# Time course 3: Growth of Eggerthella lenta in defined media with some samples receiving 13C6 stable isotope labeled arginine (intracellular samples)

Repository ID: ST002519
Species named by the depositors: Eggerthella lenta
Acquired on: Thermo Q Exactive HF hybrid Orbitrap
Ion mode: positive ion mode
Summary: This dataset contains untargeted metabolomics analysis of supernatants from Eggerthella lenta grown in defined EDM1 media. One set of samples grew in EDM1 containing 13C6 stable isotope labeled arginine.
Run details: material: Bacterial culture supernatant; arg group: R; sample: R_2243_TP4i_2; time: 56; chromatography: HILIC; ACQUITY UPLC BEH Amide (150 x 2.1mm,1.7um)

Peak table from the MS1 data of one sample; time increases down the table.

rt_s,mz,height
271,118.9430,7.9e4
271,434.8219,5.5e4
271,208.1699,5.4e4
271,277.8603,5.1e4
271,337.1214,5.0e4
271,140.1265,4.9e4
271,309.8953,4.1e4
271,96.9611,1.6e5
271,97.9713,9.0e4
271,115.9642,7.3e4
271,140.9669,6.9e4
271,99.9689,4.7e4
271,176.9599,4.6e4
271,146.1176,4.4e4
272,73.0762,2.0e5
272,214.0519,6.1e4
272,226.0902,1.5e5
272,195.1858,9.1e4
272,182.9411,8.9e4
272,196.1209,7.7e4
272,99.0136,6.3e4
272,143.1181,5.4e4
272,258.8861,5.4e4
272,74.0851,4.5e4
272,363.7898,4.2e4
272,143.1543,4.2e4
272,197.9800,4.1e4
273,125.0712,3.2e5
273,214.0299,2.5e5
273,142.9912,1.6e5
273,141.9274,8.9e4
273,182.9384,6.3e4
273,141.9523,2.5e5
273,182.9757,2.5e5
273,405.8245,7.4e4
273,275.2777,4.7e4
273,144.9626,4.5e4
273,177.9802,4.2e4
274,329.9187,2.2e5
274,137.0003,1.9e5
274,196.1560,8.7e4
274,226.0124,6.5e4
274,198.1599,5.5e4
274,140.9664,5.0e4
275,144.1021,5.6e5
275,214.1484,2.6e5
275,113.0711,5.8e4
275,322.2858,4.5e4
275,112.9669,3.9e4
275,327.9188,1.2e5
275,181.1701,6.8e4
275,99.9481,5.3e4
275,78.0422,4.8e4
275,146.0966,4.5e4
276,61.0399,4.7e5
276,196.1867,6.0e4
276,165.1139,5.2e4
276,214.1090,3.4e5
276,97.9713,1.5e5
276,142.0039,1.4e5
276,154.0864,1.4e5
276,880.6357,9.2e4
276,244.8671,8.0e4
276,99.0136,6.6e4
276,223.0545,5.2e4
276,218.0912,4.9e4
277,214.1454,2.6e5
277,146.0814,1.2e5
277,196.2215,7.2e4
277,356.0442,4.8e4
277,123.1000,3.9e4
277,127.0868,3.9e4
277,130.1592,4.2e5
277,192.1598,3.6e5
278,60.0446,5.9e5
278,105.0700,3.3e5
278,139.9989,1.4e5
278,111.0554,9.6e4
278,115.9795,6.5e4
278,209.0923,5.9e4
278,122.0966,3.6e5
278,214.0316,3.1e5
278,433.8197,2.9e5
278,264.8734,2.1e5
278,291.8848,1.5e5
278,214.9775,1.0e5
278,197.0015,8.6e4
278,196.1189,6.6e4
278,228.2322,6.0e4
278,407.8237,5.8e4
278,866.6190,5.4e4
278,232.1134,4.7e4
278,136.0758,4.5e4
278,184.1336,4.1e4
279,95.9735,5.0e5
279,274.2743,2.1e5
279,214.9717,2.1e5
279,213.2130,2.0e5
279,137.9878,1.1e5
279,217.0979,5.9e4
279,260.1510,4.7e4
280,214.1499,2.2e5
280,99.0138,1.0e5
281,60.0575,4.9e4
281,230.2478,1.0e5
281,169.9774,8.4e4
281,182.9690,6.6e4
281,141.9716,5.2e4
281,316.7973,4.6e4
281,183.0041,4.4e4
282,74.1081,4.3e4
282,392.7927,1.7e5
282,538.7234,1.3e5
282,198.1124,7.8e4
282,97.9651,6.3e4
282,71.9711,5.1e4
282,201.8655,4.0e4
283,288.8917,3.4e5
283,100.9321,3.3e5
283,326.9205,2.6e5
283,182.1905,2.1e5
283,143.9629,1.8e5
283,182.9979,1.1e5
283,196.1836,1.0e5
283,246.2429,8.4e4
283,328.1213,7.8e4
283,60.0576,6.2e4
283,70.9420,5.7e4
283,182.9383,5.1e4
283,99.9691,4.8e4
283,110.0602,4.7e4
283,106.0501,3.9e4
283,213.2076,1.0e5
283,183.9845,9.8e4
283,99.0137,7.1e4
283,214.1302,6.5e4
284,134.0813,9.2e4
285,309.8953,4.3e4
286,184.9895,1.0e5
286,196.1521,9.1e4
286,190.9789,4.4e4
286,215.1511,4.0e4
287,114.0664,3.8e5
287,196.1616,2.8e5
287,141.9536,2.7e5
287,182.9777,2.4e5
287,114.9643,9.5e4
287,214.0556,6.2e4
287,248.8629,5.4e4
287,184.5399,4.7e4
287,304.9023,5.2e4
287,200.0743,5.1e4
287,419.7751,4.0e4
288,157.1701,1.0e5
288,181.1337,9.7e4
288,197.1684,9.0e4
288,196.1562,8.3e4
288,214.1191,8.0e4
288,217.0980,6.2e4
288,141.9893,8.6e4
288,366.7983,6.4e4
288,140.1266,4.5e4
288,214.1389,4.0e4
289,137.0460,5.4e4
289,322.2856,4.4e4
289,143.1544,4.3e4
289,214.0353,2.8e5
289,167.0932,2.3e5
289,160.9696,1.1e5
289,306.9020,8.4e4
289,209.9460,7.0e4
289,144.1134,5.7e4
289,114.9353,4.4e4
289,176.1439,4.2e4
290,303.9043,1.2e5
290,60.0446,6.6e5
290,104.0707,1.5e5
290,214.0604,9.5e4
290,198.1959,9.1e4
290,117.1105,4.6e4
291,268.1043,4.2e5
291,215.1054,1.2e5
291,140.9668,9.7e4
291,139.9959,8.7e4
291,206.1394,7.7e4
291,276.8973,6.5e4
291,234.1153,5.9e4
291,306.2278,5.9e4
291,137.9985,5.1e4
291,336.8031,4.9e4
291,651.6803,4.0e4
291,99.9687,3.9e4
292,214.1227,6.2e4
292,214.0705,3.9e5
292,214.1468,3.2e5
292,218.2120,2.1e5
292,158.9726,1.8e5
292,96.9611,1.6e5
292,141.9896,9.2e4
292,182.9693,8.5e4
292,183.0312,7.9e4
292,141.9717,5.5e4
292,159.0268,5.4e4
292,316.7974,5.2e4
293,100.1122,6.6e5
293,125.1075,6.0e5
293,246.8624,5.3e5
293,141.9653,2.6e5
293,73.0762,2.4e5
293,112.9560,2.1e5
293,116.1435,1.5e5
293,214.1157,1.5e5
293,364.7979,1.3e5
293,99.0137,1.3e5
293,60.0577,1.0e5
293,464.7233,9.5e4
293,187.9849,5.3e4
293,201.9763,5.2e4
293,184.5400,6.1e4
293,216.1600,5.7e4
293,88.9685,4.6e4
294,141.9523,2.6e5
294,141.9640,2.3e5
294,182.9929,2.2e5
294,96.9720,2.1e5
294,196.1793,1.9e5
294,213.9742,6.1e4
294,320.8844,4.0e4
294,103.9557,5.6e5
294,359.8190,2.6e5
294,330.9159,2.6e5
294,182.9760,2.6e5
294,196.1594,2.3e5
294,318.7926,1.9e5
294,112.0181,5.6e4
294,317.2804,5.2e4
294,195.9937,5.2e4
294,100.5101,4.7e4
294,208.1700,4.7e4
294,101.0711,4.0e4
295,285.8939,5.3e5
295,286.8921,3.2e5
295,96.9611,1.7e5
295,144.0810,1.6e5
295,197.0014,8.5e4
295,355.8768,5.6e4
295,260.1511,5.4e4
295,194.1594,4.4e4
295,99.0918,4.0e5
295,332.9117,1.0e5
295,432.8230,5.8e4
295,214.2036,4.5e4
295,161.1075,4.1e4
296,214.0638,1.3e5
296,146.0273,8.8e4
296,437.7969,5.2e4
296,182.1539,4.7e4
297,83.0856,6.7e5
297,102.0915,4.4e5
297,214.1498,2.4e5
297,84.0809,2.3e5
297,99.0138,1.4e5
297,196.1837,1.2e5
297,182.9388,7.7e4
297,649.4025,6.5e4
297,196.1180,6.5e4
297,99.0555,5.2e4
297,537.7273,4.7e4
297,649.6029,8.1e4
297,271.2022,5.1e4
298,214.1089,3.2e5
298,77.9989,1.0e5
298,215.1045,9.0e4
298,213.2078,8.6e4
298,110.5219,8.6e4
298,214.9772,8.5e4
298,140.9668,5.8e4
298,313.1948,5.6e4
298,217.0978,5.4e4
298,269.2229,5.3e4
298,313.9291,4.4e4
298,71.9722,4.4e4
298,77.0390,6.7e5
298,115.1231,1.6e5
298,314.8502,1.0e5
298,193.1699,8.0e4
298,198.1960,7.4e4
298,190.1231,5.8e4
298,313.1436,5.6e4
298,667.0123,4.9e4
298,336.8032,4.8e4
299,60.0576,8.4e4
299,214.1260,6.2e4
299,100.9321,3.0e5
299,198.1770,2.8e5
299,125.0905,7.9e4
299,233.1221,6.3e4
299,357.8240,6.2e4
299,141.1025,5.5e4
299,230.2476,4.8e4
299,198.1340,3.9e4
300,214.1475,3.0e5
300,141.9537,2.0e5
300,99.0138,1.3e5
300,64.0160,4.0e4
300,214.1090,4.1e5
300,214.0672,2.8e5
300,141.9698,8.4e4
300,214.0281,8.1e4
300,196.1877,7.8e4
300,343.2959,7.7e4
300,141.9904,6.5e4
300,183.0018,6.4e4
300,107.0715,6.0e4
300,505.7498,5.6e4
300,140.9668,5.4e4
300,667.2139,5.1e4
300,198.2371,4.0e4
300,356.0443,3.8e4
301,214.1192,1.3e5
301,214.0536,7.7e4
301,119.0857,7.6e4
301,389.2544,4.5e4
302,214.2042,5.6e4
302,658.2077,5.2e4
302,165.1390,3.9e4
302,214.1124,2.2e5
302,702.4349,5.0e4
302,595.7046,4.6e4
302,438.3796,4.0e4
303,61.0109,1.3e5
303,60.0810,5.8e4
303,181.1389,5.0e4
303,214.0513,4.8e4
303,90.0415,4.4e4
303,80.0496,4.1e4
304,103.1312,5.5e4
304,78.0423,5.4e4
304,231.1030,5.4e4
304,334.2228,5.7e5
304,97.5145,1.5e5
304,218.1748,1.4e5
304,197.1682,9.6e4
304,196.0489,5.6e4
304,146.0966,4.6e4
304,322.2856,4.0e4
305,130.0977,6.4e5
305,214.0315,3.3e5
305,89.5069,3.3e5
305,196.1593,2.3e5
305,128.1184,1.8e5
305,226.1447,1.3e5
305,182.9403,6.1e4
305,223.0545,5.2e4
305,112.9669,4.2e4
305,154.9905,2.2e5
305,163.9908,1.2e5
305,195.1233,8.2e4
305,196.1205,8.0e4
305,196.1516,7.8e4
305,345.8948,5.8e4
305,174.1130,4.9e4
305,246.2060,4.1e4
306,214.1497,2.4e5
306,214.0670,1.8e5
306,214.9721,1.6e5
306,99.0138,1.5e5
306,260.1513,4.4e4
307,164.1283,6.4e4
307,610.2133,5.1e4
307,168.9199,5.1e4
307,74.1000,3.9e4
307,129.1024,1.0e5
307,127.0981,9.4e4
308,87.0042,1.3e5
308,215.1049,9.2e4
308,155.1181,7.5e4
308,101.0963,7.4e4
308,313.9292,5.8e4
308,141.1025,4.6e4
308,711.0383,4.2e4
308,214.0353,2.0e5
308,632.3943,6.3e4
308,84.0446,5.5e4
308,639.8988,5.3e4
308,235.1450,4.8e4
308,210.1849,4.5e4
308,129.0660,4.3e4
309,99.0138,1.4e5
309,107.0704,1.1e5
309,98.0137,8.7e4
309,202.1436,5.7e4
309,183.0013,5.0e4
309,181.1701,4.1e4
309,141.9836,2.2e5
309,214.0288,2.0e5
309,214.1295,8.4e4
309,214.0474,8.4e4
309,183.0305,6.0e4
309,140.9668,5.4e4
